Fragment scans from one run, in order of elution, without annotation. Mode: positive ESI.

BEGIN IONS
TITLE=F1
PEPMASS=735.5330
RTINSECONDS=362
733.542 100
233.174 52
175.130 48
137.105 39
117.087 34
204.151 26
291.213 19
262.194 17
166.125 13
108.084 12
195.149 11
367.266 11
115.072 10
157.120 10
425.314 10
438.795 10
101.091 9
407.300 9
467.317 8
87.039 8
99.076 8
215.143 7
267.175 6
159.135 6
541.400 5
283.267 5
337.104 5
380.745 5
679.452 5
173.113 5
320.235 5
523.352 5
525.346 5
349.759 4
379.243 4
732.329 4
END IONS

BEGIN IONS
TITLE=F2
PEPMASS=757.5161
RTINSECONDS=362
757.519 100
755.573 7
755.544 6
755.036 5
233.171 4
563.388 3
175.131 3
273.184 3
737.491 3
291.215 3
117.086 3
137.102 2
101.092 2
337.105 2
447.292 2
389.260 2
754.490 2
505.335 2
99.076 2
166.125 2
621.426 2
157.094 2
754.527 2
159.136 2
186.123 2
457.317 2
446.242 1
754.630 1
204.147 1
679.452 1
753.582 1
448.300 1
340.234 1
247.834 1
692.008 1
753.496 1
END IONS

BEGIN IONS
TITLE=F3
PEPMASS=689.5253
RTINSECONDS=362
689.515 100
687.466 8
686.798 5
686.466 4
687.136 3
687.535 3
117.089 3
195.148 2
87.040 2
175.100 2
137.103 2
687.798 2
686.570 2
157.128 1
417.264 1
303.203 1
193.199 1
517.382 1
101.091 1
166.124 1
204.155 1
430.286 1
467.371 1
224.170 1
108.082 1
417.341 1
207.133 1
301.056 1
484.342 1
608.445 1
670.524 1
687.954 1
189.131 1
247.201 1
265.090 1
272.236 1
END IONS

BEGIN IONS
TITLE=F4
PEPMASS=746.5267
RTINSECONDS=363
186.122 100
215.144 93
175.131 79
244.166 78
273.187 71
744.839 69
117.086 68
233.173 59
447.294 58
302.208 53
81.026 43
505.338 40
115.072 35
157.117 35
621.418 33
185.116 31
157.106 30
206.137 30
563.376 29
302.708 29
389.256 26
679.458 25
387.236 24
445.277 24
101.091 24
360.250 23
243.158 23
331.229 23
291.219 21
746.534 21
99.075 17
737.501 17
503.324 17
264.185 15
743.521 15
214.135 15
END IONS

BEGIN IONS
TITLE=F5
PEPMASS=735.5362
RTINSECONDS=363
175.130 100
233.174 97
117.087 97
137.104 88
166.126 86
108.083 82
204.152 82
115.070 72
262.194 62
99.076 40
157.120 39
291.214 39
367.269 30
195.147 29
733.524 28
101.093 21
425.312 19
87.038 18
320.737 17
320.239 16
205.157 14
292.218 13
438.298 13
247.833 12
234.178 12
159.140 12
291.716 12
231.155 12
525.352 11
158.121 11
176.136 10
505.330 10
309.238 10
732.560 10
337.100 10
405.288 10
END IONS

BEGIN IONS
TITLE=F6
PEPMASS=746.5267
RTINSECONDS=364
186.123 100
273.188 86
244.165 78
215.144 77
117.088 75
744.842 69
302.207 56
175.130 45
389.250 42
505.336 42
233.175 38
447.293 36
157.100 35
157.119 34
563.377 30
115.072 30
621.423 28
185.116 27
679.463 26
99.075 25
81.026 22
331.224 21
101.090 19
737.500 18
622.428 18
235.158 16
313.198 16
445.282 15
448.297 15
746.525 15
272.180 14
561.355 14
387.235 14
331.731 13
302.710 13
360.755 13
END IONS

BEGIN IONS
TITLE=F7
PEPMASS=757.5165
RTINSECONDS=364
757.518 100
755.539 4
755.039 3
175.132 3
755.598 2
389.272 1
754.620 1
157.102 1
337.102 1
445.236 1
101.090 1
214.132 1
563.375 1
117.093 1
331.226 1
233.169 1
273.186 1
224.169 1
447.298 1
679.460 1
115.071 1
302.203 1
215.141 1
445.276 1
158.122 1
621.402 1
244.165 1
186.120 1
755.317 1
87.037 1
738.511 1
747.029 1
215.157 1
262.262 1
383.265 1
END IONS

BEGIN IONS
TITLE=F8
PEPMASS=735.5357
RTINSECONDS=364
233.174 100
175.131 77
117.087 75
204.154 44
108.081 41
137.104 40
115.070 34
291.218 33
262.195 31
157.121 29
166.127 27
99.076 20
195.148 13
349.260 13
367.270 13
101.090 11
425.314 11
234.175 10
247.828 9
733.532 9
116.075 9
320.239 9
407.302 9
87.040 9
309.231 9
483.352 8
224.173 8
291.719 8
496.336 6
554.379 6
599.437 6
271.197 6
267.179 6
465.348 5
484.358 5
541.396 5
END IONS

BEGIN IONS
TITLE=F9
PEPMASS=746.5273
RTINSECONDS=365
186.123 100
215.145 70
244.165 68
273.187 60
175.132 50
117.087 47
447.294 44
302.209 43
389.253 40
233.174 38
185.115 35
505.335 33
744.846 33
157.120 30
214.136 29
621.420 27
115.070 27
563.374 26
737.498 25
302.707 25
157.101 25
101.092 25
81.026 24
331.229 24
743.496 24
243.157 22
679.462 22
272.178 19
445.280 18
742.997 17
99.077 16
387.236 14
448.298 14
159.136 13
264.183 13
360.255 13
END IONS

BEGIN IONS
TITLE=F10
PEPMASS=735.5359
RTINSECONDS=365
233.174 100
175.132 98
117.087 81
262.194 62
137.103 58
108.082 56
291.216 50
166.125 50
204.153 45
115.072 41
157.121 34
99.076 30
87.039 30
349.258 28
195.147 26
320.240 20
176.135 19
101.091 15
159.132 14
425.315 13
733.490 13
483.357 12
291.717 11
231.159 10
292.219 10
224.170 10
541.402 9
407.306 9
234.179 9
347.245 9
118.088 8
251.180 8
247.833 8
438.290 8
467.303 7
367.270 7
END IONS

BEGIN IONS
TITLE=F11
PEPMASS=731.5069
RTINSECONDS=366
233.174 100
175.130 71
108.082 67
117.087 55
87.038 48
166.127 45
115.072 42
137.103 34
99.077 33
204.153 29
157.118 26
291.217 25
195.147 24
200.120 21
101.091 17
159.135 17
244.164 16
224.173 16
349.263 15
367.266 15
447.291 15
229.141 15
176.132 14
262.196 14
331.223 14
679.453 13
729.540 13
505.330 13
253.846 12
273.183 12
186.126 11
425.309 11
309.235 11
118.091 10
215.160 10
483.348 10
END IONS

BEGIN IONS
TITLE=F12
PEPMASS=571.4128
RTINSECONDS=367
173.149 100
81.026 98
185.133 75
214.154 54
115.107 53
569.443 47
231.196 40
117.088 39
174.152 31
108.083 29
175.131 27
429.279 26
493.410 25
534.476 24
485.350 22
280.256 21
317.170 20
553.493 20
289.238 19
337.104 17
503.357 17
569.400 17
569.888 16
272.194 16
552.508 16
311.219 15
264.268 14
314.255 14
243.168 13
234.177 12
299.273 11
569.291 11
263.248 11
166.130 11
283.150 11
232.183 10
END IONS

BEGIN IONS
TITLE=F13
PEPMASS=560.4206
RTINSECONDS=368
117.088 100
175.131 91
173.154 72
115.112 27
557.434 23
233.177 19
231.197 18
368.364 12
108.079 11
310.245 11
252.183 10
558.435 10
541.443 10
157.882 10
281.295 10
499.378 10
115.068 9
426.227 9
558.389 9
149.948 9
192.067 9
234.177 9
295.208 9
301.152 8
343.190 8
361.242 8
445.329 8
504.363 8
539.439 8
101.094 8
243.211 8
550.363 8
557.242 8
157.133 8
217.109 8
237.117 8
END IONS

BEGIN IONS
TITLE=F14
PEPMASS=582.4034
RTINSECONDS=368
582.402 100
580.428 4
267.152 3
185.133 3
579.425 3
243.172 3
579.919 3
580.361 2
278.229 2
483.366 2
579.684 2
123.115 2
117.086 2
558.009 2
99.076 2
262.261 2
149.098 2
266.161 2
190.068 2
268.162 2
422.340 2
145.098 2
155.142 2
183.064 2
213.013 2
160.114 2
364.014 2
561.505 2
195.104 1
END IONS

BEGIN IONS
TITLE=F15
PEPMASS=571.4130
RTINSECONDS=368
173.152 100
243.174 73
569.441 72
117.088 51
231.196 45
185.134 43
115.107 42
175.130 37
214.157 35
81.025 31
317.174 31
233.174 30
371.238 30
553.491 19
552.496 19
289.240 18
272.202 17
493.403 15
118.089 14
568.472 13
232.199 12
347.285 12
569.388 12
369.262 11
533.855 11
277.178 10
108.080 10
159.138 9
546.382 9
291.130 9
429.292 9
196.070 9
313.203 9
115.079 8
545.358 8
81.009 8
END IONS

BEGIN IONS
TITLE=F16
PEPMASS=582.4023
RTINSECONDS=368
582.404 100
337.106 3
561.501 3
173.151 3
579.416 2
296.245 2
115.108 2
579.443 2
579.344 2
562.154 2
580.395 2
580.431 2
580.465 2
239.134 2
243.172 2
579.656 2
165.153 2
261.268 2
407.132 2
117.089 2
265.138 2
330.237 2
566.516 2
243.222 2
486.344 2
543.490 2
101.092 2
217.088 2
580.770 2
205.043 1
262.225 1
540.270 1
557.392 1
580.535 1
267.119 1
571.398 1
END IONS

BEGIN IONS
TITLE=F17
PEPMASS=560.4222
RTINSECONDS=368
117.087 100
175.128 53
173.152 40
557.430 37
176.137 30
115.106 29
175.151 28
174.143 15
558.454 15
407.307 13
116.111 13
369.314 12
242.246 12
558.382 12
115.075 11
357.207 11
411.364 11
507.409 11
557.365 11
108.081 11
135.097 11
234.183 11
291.221 11
338.118 11
97.097 10
201.173 10
503.327 10
173.110 10
311.141 10
118.091 10
520.413 10
545.371 10
125.100 9
167.107 9
177.138 9
349.269 9
END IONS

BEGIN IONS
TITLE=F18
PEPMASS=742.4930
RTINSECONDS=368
742.496 100
740.018 12
679.460 8
429.360 8
117.088 8
215.143 8
273.186 7
739.598 7
719.491 7
244.167 7
740.513 6
737.488 6
447.289 6
166.121 6
739.552 5
175.129 5
99.075 5
159.135 5
445.281 5
299.044 5
740.578 4
563.382 4
738.558 4
81.024 4
235.155 4
735.486 4
248.168 4
621.422 4
389.257 4
337.105 4
87.039 3
739.495 3
531.387 3
287.183 3
291.129 3
535.420 3
END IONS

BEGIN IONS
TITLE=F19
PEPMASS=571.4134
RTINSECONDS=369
214.155 100
173.151 98
185.130 69
81.027 59
569.440 47
231.194 45
117.088 39
337.105 37
317.177 36
347.283 32
243.175 30
493.413 29
261.111 25
233.175 24
175.132 20
569.401 20
115.108 17
301.719 16
430.300 16
382.350 16
272.200 15
232.208 13
365.133 13
174.157 13
249.205 12
445.311 12
101.087 12
550.452 12
101.104 11
281.197 11
429.296 11
485.337 11
557.351 11
427.302 11
543.370 11
568.438 11
END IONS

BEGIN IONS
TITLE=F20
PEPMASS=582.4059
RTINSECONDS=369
582.402 100
579.416 5
115.111 4
163.074 3
579.364 3
95.080 2
117.087 2
268.195 2
580.422 2
251.198 2
397.350 2
554.420 2
242.135 2
109.096 2
561.470 2
411.360 2
267.140 2
370.343 2
185.138 2
536.849 2
546.934 2
170.922 2
555.960 2
548.427 1
115.072 1
223.169 1
560.506 1
580.483 1
165.055 1
244.136 1
549.470 1
END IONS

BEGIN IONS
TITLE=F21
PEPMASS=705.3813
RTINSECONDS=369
705.383 100
365.135 47
366.138 23
703.478 9
585.423 7
701.519 6
133.082 5
265.135 5
702.502 5
625.489 4
702.587 4
411.358 4
137.103 3
701.459 3
703.312 3
227.204 3
101.055 3
173.137 3
541.423 3
685.448 3
117.089 3
165.121 3
262.192 3
233.172 3
283.160 3
445.328 3
99.076 2
177.161 2
351.360 2
689.461 2
209.115 2
345.240 2
653.292 2
81.065 2
111.040 2
173.074 2
END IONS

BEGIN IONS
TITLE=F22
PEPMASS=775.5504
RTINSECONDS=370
215.143 100
186.122 67
117.086 67
273.186 66
175.132 50
302.208 42
244.164 36
99.075 35
115.071 32
447.291 31
233.173 29
737.489 27
773.577 23
81.025 23
771.560 22
773.524 22
563.379 22
235.160 22
293.206 21
621.415 21
331.227 21
409.270 20
214.141 20
157.101 20
185.108 19
505.338 19
680.453 18
389.245 17
448.297 16
691.505 16
302.715 15
496.832 14
159.133 14
176.130 14
772.612 13
363.918 12
END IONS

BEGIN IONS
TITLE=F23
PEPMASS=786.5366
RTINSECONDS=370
786.539 100
783.871 45
784.202 41
783.537 31
784.550 19
337.101 9
365.136 9
175.131 7
784.884 6
215.144 6
471.315 5
117.087 5
366.133 4
447.296 4
738.511 3
467.799 3
389.256 3
782.613 3
784.682 3
418.294 3
365.184 3
752.050 3
279.240 3
693.501 3
783.232 3
157.118 2
269.201 2
538.698 2
101.085 2
173.073 2
451.809 2
395.297 2
782.524 2
302.717 2
514.775 2
681.679 2
END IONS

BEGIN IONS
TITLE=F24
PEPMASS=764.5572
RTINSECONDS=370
175.131 100
233.172 66
108.081 61
115.071 60
204.155 58
166.126 57
137.103 44
117.085 40
291.215 38
99.076 36
262.195 27
87.040 24
761.527 24
762.549 20
101.090 19
320.238 18
483.351 17
157.113 14
367.276 13
234.177 12
465.365 12
762.472 12
118.092 12
173.114 12
309.227 11
215.162 10
292.237 10
224.171 9
349.260 9
425.313 9
195.153 8
761.399 8
505.331 8
159.137 8
167.119 8
310.232 8
END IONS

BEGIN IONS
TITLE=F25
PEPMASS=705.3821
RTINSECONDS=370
705.385 100
365.138 68
366.138 16
703.477 15
703.526 11
166.126 10
702.513 7
320.235 7
186.121 6
625.478 5
337.100 5
281.252 5
626.483 5
703.422 5
207.103 4
483.342 4
701.396 4
262.198 4
603.375 4
703.013 3
256.120 3
503.296 3
657.408 3
204.157 3
251.068 3
251.201 3
290.170 3
367.145 3
591.519 3
701.510 3
175.157 3
137.101 3
174.074 3
368.141 3
397.232 3
497.361 3
END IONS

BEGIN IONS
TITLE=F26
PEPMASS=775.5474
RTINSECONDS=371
273.186 100
186.123 96
244.164 88
175.130 76
117.087 74
215.144 70
302.206 58
233.175 56
302.711 46
389.252 44
185.115 41
81.026 40
115.071 39
157.117 37
563.373 36
621.418 36
157.104 33
775.550 32
99.075 32
331.732 32
679.467 31
505.336 30
447.294 30
337.102 29
101.091 29
313.202 25
737.519 25
291.213 22
331.231 22
445.282 20
245.170 19
773.529 18
467.306 18
503.316 17
264.182 16
692.502 16
END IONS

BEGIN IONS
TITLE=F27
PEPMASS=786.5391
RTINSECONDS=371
786.540 100
783.538 16
783.870 16
784.208 11
784.552 9
784.055 4
365.133 4
784.876 3
101.091 3
784.094 3
563.386 3
175.131 3
783.624 3
782.613 2
750.579 2
115.071 2
244.169 2
447.289 2
99.075 2
331.221 2
691.495 2
737.503 2
389.247 2
215.143 2
783.050 2
273.186 1
146.111 1
505.347 1
407.391 1
456.822 1
785.003 1
80.047 1
326.203 1
366.138 1
337.105 1
738.519 1
END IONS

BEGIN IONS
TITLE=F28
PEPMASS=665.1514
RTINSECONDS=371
117.087 100
663.467 68
175.134 67
108.083 59
233.173 47
662.359 35
87.039 34
661.363 27
662.458 25
291.211 18
661.962 18
295.267 17
115.068 17
599.440 17
541.390 16
99.076 16
661.467 15
166.127 15
495.263 14
195.151 14
347.110 13
189.158 11
311.299 11
607.390 10
413.378 10
205.161 10
465.341 9
313.188 9
337.114 9
485.392 9
663.390 9
423.359 9
478.248 9
533.400 9
149.060 9
496.267 9
END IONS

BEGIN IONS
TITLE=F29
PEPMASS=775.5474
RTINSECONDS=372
186.122 100
215.145 75
302.205 69
244.166 64
273.187 59
117.087 58
175.130 56
447.296 41
233.173 39
505.334 36
621.416 34
214.137 32
115.071 32
157.101 30
101.091 30
331.227 30
99.076 27
81.026 27
737.504 26
243.158 26
389.259 26
157.120 25
185.114 25
679.459 24
302.711 23
291.216 21
159.134 20
331.731 20
563.378 20
387.237 19
771.516 18
467.310 17
619.402 16
506.337 15
496.330 15
772.525 15
END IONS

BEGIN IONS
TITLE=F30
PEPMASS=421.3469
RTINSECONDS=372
421.350 100
149.019 65
217.158 57
127.144 27
173.126 25
180.988 23
150.024 22
218.160 22
311.125 19
191.180 16
85.094 16
167.032 13
215.176 13
149.129 11
159.117 11
419.210 9
402.395 9
137.134 8
163.117 8
193.160 8
83.044 7
135.062 7
283.213 7
367.175 7
165.141 7
175.149 7
199.006 7
294.183 7
365.142 7
379.059 7
95.083 6
321.144 6
151.032 6
275.158 6
402.328 6
117.068 6
END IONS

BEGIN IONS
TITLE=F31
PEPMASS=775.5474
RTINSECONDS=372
186.122 100
244.165 89
215.144 88
273.186 81
175.131 62
117.088 59
302.207 55
157.101 42
233.176 41
563.376 38
505.336 38
447.294 36
101.091 35
389.258 32
99.076 30
772.018 30
331.224 28
302.708 26
214.137 25
621.418 25
771.516 21
679.463 21
81.026 20
737.497 20
115.072 20
291.217 19
185.115 18
264.181 18
235.159 18
677.445 17
418.293 15
445.280 15
272.181 15
243.156 15
313.199 14
775.552 14
END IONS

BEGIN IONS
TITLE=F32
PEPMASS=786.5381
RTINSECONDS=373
786.540 100
783.869 8
784.563 7
783.538 6
784.058 5
365.136 3
784.202 3
389.253 2
215.143 2
447.295 2
186.122 2
244.167 1
784.887 1
117.089 1
783.066 1
621.411 1
505.337 1
775.539 1
175.130 1
99.077 1
784.451 1
679.453 1
206.143 1
273.185 1
115.067 1
157.100 1
588.530 1
782.597 1
691.490 1
604.530 1
302.211 1
243.159 1
783.023 1
118.092 1
776.048 1
783.934 1
END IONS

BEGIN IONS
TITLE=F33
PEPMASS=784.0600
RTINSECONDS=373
365.138 100
784.056 99
244.166 78
447.291 71
175.133 56
233.172 50
781.608 49
117.087 46
505.333 44
782.224 43
621.429 41
273.188 38
186.123 35
781.497 35
563.373 32
737.495 32
115.069 32
157.119 31
503.315 31
291.218 30
776.047 27
604.529 27
780.836 26
185.119 23
215.171 23
99.075 22
466.989 22
564.375 22
780.549 20
END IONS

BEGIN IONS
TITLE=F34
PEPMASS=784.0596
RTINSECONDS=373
784.062 100
365.135 48
505.336 41
302.207 39
781.618 36
780.568 35
175.132 33
244.163 33
273.190 31
621.426 28
781.516 22
255.158 21
447.286 21
99.077 20
775.543 19
117.076 19
563.380 19
622.427 18
781.577 18
779.142 15
108.081 15
186.123 14
679.559 14
331.730 13
233.169 13
679.453 13
448.298 13
506.332 12
END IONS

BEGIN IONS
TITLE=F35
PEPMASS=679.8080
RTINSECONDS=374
365.136 100
337.105 63
366.141 30
467.309 13
677.456 9
389.252 9
233.171 9
247.831 8
603.437 7
338.104 7
604.452 7
186.126 7
438.288 6
621.414 6
409.269 6
447.295 6
423.363 5
525.348 5
676.798 5
380.746 5
505.355 4
409.767 4
371.751 4
390.252 4
244.165 4
273.182 4
197.114 4
438.787 4
563.378 3
380.679 3
439.799 3
564.378 3
225.119 3
506.352 3
613.416 3
115.071 3
END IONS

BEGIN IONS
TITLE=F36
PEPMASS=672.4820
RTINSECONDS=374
137.103 100
166.126 94
108.081 80
117.089 73
175.130 70
233.174 61
195.803 53
115.073 47
157.121 45
99.078 43
186.120 38
621.416 36
389.263 36
215.148 35
224.171 31
87.040 30
423.370 27
331.225 27
253.849 27
273.178 25
195.145 24
101.090 24
411.364 24
337.110 22
176.792 22
244.165 21
196.147 21
505.337 20
448.308 20
291.213 19
669.455 19
254.179 18
206.138 18
563.383 18
81.025 17
398.277 16
END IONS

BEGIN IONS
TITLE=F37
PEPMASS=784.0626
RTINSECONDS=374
784.057 100
781.608 67
215.143 53
175.131 51
117.089 43
365.133 35
505.332 32
679.460 28
563.372 27
781.895 21
445.284 18
621.400 18
273.187 17
203.139 17
157.118 16
561.363 16
206.143 15
235.160 15
133.081 15
782.213 15
389.248 14
781.199 14
101.094 14
447.293 14
357.204 14
233.073 13
166.120 13
END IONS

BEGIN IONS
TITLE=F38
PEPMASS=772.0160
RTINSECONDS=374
772.020 100
186.122 85
244.167 76
215.144 70
273.186 64
117.088 58
505.333 54
679.460 54
447.295 51
175.130 49
233.175 43
157.100 42
157.120 42
621.417 40
302.207 39
563.377 38
115.072 36
737.506 33
389.251 31
331.222 29
101.092 28
206.138 27
214.137 25
99.077 24
770.507 23
506.338 22
185.115 21
561.358 21
619.400 20
622.430 19
691.495 18
769.532 18
291.216 16
331.726 13
272.177 13
429.280 13
END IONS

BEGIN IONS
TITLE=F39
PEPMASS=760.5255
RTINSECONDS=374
175.131 100
233.173 87
117.087 80
137.103 61
204.153 47
108.082 46
115.073 39
262.194 35
166.125 34
291.217 32
157.119 27
87.039 22
101.091 19
425.316 16
320.236 14
99.076 14
234.178 14
159.134 13
367.272 13
757.521 13
758.530 13
407.304 12
195.146 12
176.134 10
215.160 10
445.231 10
291.718 9
598.541 9
224.169 9
475.282 9
287.681 8
309.226 8
253.190 8
466.344 8
337.104 8
757.581 8
END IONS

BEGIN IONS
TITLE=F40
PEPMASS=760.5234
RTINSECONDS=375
175.132 100
233.175 78
117.086 71
108.081 70
137.103 44
99.078 39
87.039 39
166.126 37
291.216 36
101.091 32
157.119 26
115.072 26
229.143 23
262.193 23
425.312 19
258.161 15
367.267 15
204.154 14
349.255 14
231.162 13
200.120 13
533.330 12
483.351 12
81.024 12
475.295 10
234.173 10
159.134 9
757.554 9
224.169 8
244.164 8
347.235 8
215.160 8
320.234 8
446.250 8
465.355 8
217.176 7
END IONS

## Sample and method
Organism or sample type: Homo sapiens
Instrument: maXis
Study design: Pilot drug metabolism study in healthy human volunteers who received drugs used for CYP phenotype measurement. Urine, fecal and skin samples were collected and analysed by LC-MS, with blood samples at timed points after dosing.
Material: skin
Clinical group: healthy
Title: DrugMetabolism
Tags: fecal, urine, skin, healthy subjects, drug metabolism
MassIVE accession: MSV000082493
